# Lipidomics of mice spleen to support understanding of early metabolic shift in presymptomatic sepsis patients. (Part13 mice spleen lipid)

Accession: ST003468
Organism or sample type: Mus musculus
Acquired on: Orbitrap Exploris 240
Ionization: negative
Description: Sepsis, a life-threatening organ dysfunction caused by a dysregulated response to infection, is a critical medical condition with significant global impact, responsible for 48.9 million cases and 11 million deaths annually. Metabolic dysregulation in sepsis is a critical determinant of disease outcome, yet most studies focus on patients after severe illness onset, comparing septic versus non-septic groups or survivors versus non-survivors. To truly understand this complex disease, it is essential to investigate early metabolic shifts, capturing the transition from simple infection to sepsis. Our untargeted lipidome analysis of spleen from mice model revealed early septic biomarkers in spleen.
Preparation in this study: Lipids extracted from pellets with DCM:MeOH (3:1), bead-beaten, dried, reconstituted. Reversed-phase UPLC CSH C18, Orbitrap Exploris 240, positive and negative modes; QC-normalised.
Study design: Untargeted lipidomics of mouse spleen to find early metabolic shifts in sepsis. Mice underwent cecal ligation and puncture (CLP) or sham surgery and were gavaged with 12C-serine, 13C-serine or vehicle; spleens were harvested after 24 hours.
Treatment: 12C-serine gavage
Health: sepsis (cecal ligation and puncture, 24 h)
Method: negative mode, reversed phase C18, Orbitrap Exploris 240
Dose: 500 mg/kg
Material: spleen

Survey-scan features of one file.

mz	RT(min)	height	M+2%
806.591	12.16	1.4e6	15
855.659	12.54	2.6e6	-
1035.230	12.54	1.3e6	79
1046.124	12.56	1.2e6	53
1044.126	12.57	9.4e5	-
832.607	12.58	1.1e6	-
1011.200	12.77	1.1e6	92
1079.187	12.77	9.3e5	-
794.570	12.82	2.6e6	14
1102.087	13.04	8.3e5	50
1081.179	13.06	1.1e6	63
875.145	13.06	8.5e5	-
1079.188	13.07	9.8e5	-
965.195	13.08	2.3e6	88
593.122	13.15	8.6e5	42
1089.242	13.18	5.8e6	-
1169.237	13.18	5.5e6	92
1180.127	13.18	3.2e6	71
1190.157	13.18	2.8e6	-
1178.124	13.18	2.1e6	-
1167.257	13.18	1.8e6	-
297.047	13.18	1.3e6	-
800.625	13.18	9.8e5	-
1099.271	13.19	5.5e7	103
239.060	13.19	1.7e7	-
223.028	13.19	1.5e7	-
1091.241	13.19	7.6e6	52
313.078	13.19	7.2e6	11
202.079	13.19	5.3e6	-
1117.270	13.19	3.1e6	56
1116.270	13.19	2.8e6	-
387.097	13.19	2.4e6	-
240.058	13.19	2.2e6	-
224.027	13.19	1.8e6	-
241.056	13.19	1.6e6	-
225.025	13.19	1.5e6	-
1126.269	13.19	1.1e6	49
388.097	13.19	1.0e6	-
1125.269	13.19	9.5e5	-
1072.168	13.20	2.5e6	64
1071.166	13.20	2.2e6	-
1115.210	13.20	2.0e6	45
203.087	13.20	1.4e6	-
812.541	13.20	1.1e6	-
1198.190	13.20	1.0e6	103
804.105	13.20	9.2e5	35
965.195	13.21	1.6e7	89
744.554	13.21	6.7e6	16
875.145	13.21	6.0e6	-
876.145	13.21	5.8e6	43
1188.159	13.21	2.2e6	-
803.105	13.21	1.0e6	-
894.156	13.21	9.4e5	43
893.155	13.21	9.0e5	-
1003.170	13.22	1.5e6	42
1192.157	13.22	1.4e6	-
1001.171	13.22	1.0e6	-
1011.200	13.27	2.1e6	78
778.575	13.27	1.1e6	15
965.195	13.31	7.8e6	87
875.145	13.31	2.7e6	73
852.656	13.31	2.5e6	17
1079.188	13.31	1.7e6	92
970.192	13.31	1.2e6	-
1002.172	13.31	9.0e5	-
842.628	13.32	8.5e5	42
1012.201	13.40	5.1e6	59
1011.200	13.40	5.0e6	-
1088.157	13.40	1.0e6	91
1230.205	13.40	1.0e6	71
792.612	13.40	8.7e5	-
1025.162	13.41	1.6e7	92
778.575	13.41	4.7e6	17
1139.154	13.41	2.3e6	103
1063.136	13.41	1.1e6	56
846.562	13.41	8.9e5	-
203.087	13.41	8.3e5	-
1061.138	13.42	9.8e5	-
802.575	13.42	9.0e5	-
951.233	13.43	2.7e6	74
692.340	13.47	8.1e5	-
965.195	13.49	2.1e7	89
1079.188	13.49	5.3e6	90
1003.170	13.49	4.6e6	44
1001.171	13.49	3.4e6	-
1100.089	13.49	2.0e6	105
1092.058	13.49	1.3e6	57
971.189	13.49	1.0e6	-
1024.177	13.49	8.8e5	-
1090.060	13.49	8.2e5	-
875.145	13.50	7.8e6	74
1028.193	13.50	2.4e6	88
780.590	13.53	9.7e5	12
951.233	13.54	1.7e7	82
1019.221	13.54	4.6e6	75
943.203	13.54	3.0e6	46
941.205	13.54	2.7e6	-
815.178	13.54	1.8e6	53
905.228	13.54	1.3e6	84
728.559	13.56	1.2e6	-
1110.250	13.57	1.5e6	46
1109.249	13.57	1.3e6	-
1120.144	13.57	1.1e6	-
1118.144	13.57	8.4e5	-
965.195	13.58	2.3e7	85
875.145	13.58	9.7e6	67
803.105	13.58	1.6e6	58
893.155	13.58	1.1e6	-
894.156	13.58	1.0e6	-
895.154	13.58	9.5e5	35
1011.200	13.59	5.2e6	94
778.575	13.60	2.9e6	-
1274.206	13.60	1.7e6	46
804.590	13.60	1.1e6	-
987.632	13.60	8.2e5	-
1173.290	13.61	5.9e7	-
857.675	13.61	2.9e7	16
223.028	13.61	1.9e7	-
239.060	13.61	1.9e7	-
313.078	13.61	9.8e6	15
1165.260	13.61	5.1e6	50
202.079	13.61	4.6e6	-
1243.261	13.61	4.2e6	99
925.662	13.61	4.0e6	16
1163.264	13.61	3.6e6	-
1192.280	13.61	2.6e6	40
224.027	13.61	2.3e6	-
297.047	13.61	1.9e6	14
241.057	13.61	1.9e6	-
387.097	13.61	1.6e6	-
1272.208	13.61	1.6e6	-
203.087	13.61	1.4e6	-
1199.287	13.61	1.1e6	83
847.645	13.61	1.1e6	45
822.600	13.61	8.3e5	-
1242.277	13.62	2.9e6	-
240.059	13.62	2.4e6	-
1241.277	13.62	2.3e6	-
1190.281	13.62	2.1e6	-
225.025	13.62	1.7e6	-
993.649	13.62	1.1e6	23
1086.129	13.62	1.0e6	56
831.659	13.64	6.0e6	14
1176.183	13.64	1.9e6	75
1085.128	13.64	8.2e5	-
815.178	13.65	5.5e6	64
743.139	13.65	3.1e6	59
1264.177	13.65	2.1e6	56
1262.179	13.65	1.6e6	-
1175.183	13.65	1.4e6	-
899.646	13.65	9.8e5	-
1254.148	13.65	9.4e5	77
1115.211	13.66	6.4e6	109
1026.162	13.66	4.0e6	53
1025.161	13.66	3.8e6	-
1229.205	13.66	9.3e5	-
206.973	13.68	1.3e6	-
815.178	13.78	6.6e6	65
593.122	13.78	3.8e6	33
905.228	13.78	3.6e6	-
906.229	13.78	3.4e6	47
1019.221	13.78	3.0e6	87
941.204	13.78	2.1e6	103
968.225	13.78	1.7e6	68
639.127	13.78	1.4e6	36
743.139	13.78	1.4e6	-
744.139	13.78	1.0e6	-
745.138	13.78	8.5e5	26
1217.134	13.79	8.7e5	-
664.588	13.82	1.1e6	11
638.573	13.83	1.0e6	11
854.672	13.84	1.1e7	15
844.643	13.84	2.9e6	52
871.662	13.84	1.4e6	20
1170.238	13.84	9.6e5	-
1093.220	13.84	8.3e5	48
965.195	13.85	3.6e6	-
966.195	13.85	3.6e6	51
922.659	13.85	2.7e6	17
1055.245	13.85	1.5e6	94
1236.145	13.85	1.2e6	75
875.145	13.85	1.1e6	74
859.690	13.85	1.0e6	13
1235.144	13.85	9.5e5	-
896.643	13.86	8.0e5	-
828.656	13.88	3.2e6	17
818.628	13.88	9.2e5	46
680.575	13.90	3.3e6	42
707.594	13.90	2.4e6	-
758.591	13.90	1.8e6	-
690.604	13.91	9.6e6	11
1339.195	13.92	1.5e6	-
743.139	13.93	5.9e6	49
965.195	13.93	4.8e6	80
1055.245	13.93	4.4e6	92
1336.197	13.93	1.3e6	-
875.145	13.93	1.1e6	65
225.025	13.93	9.9e5	-
1347.230	13.93	8.9e5	60
1247.309	13.94	3.7e7	-
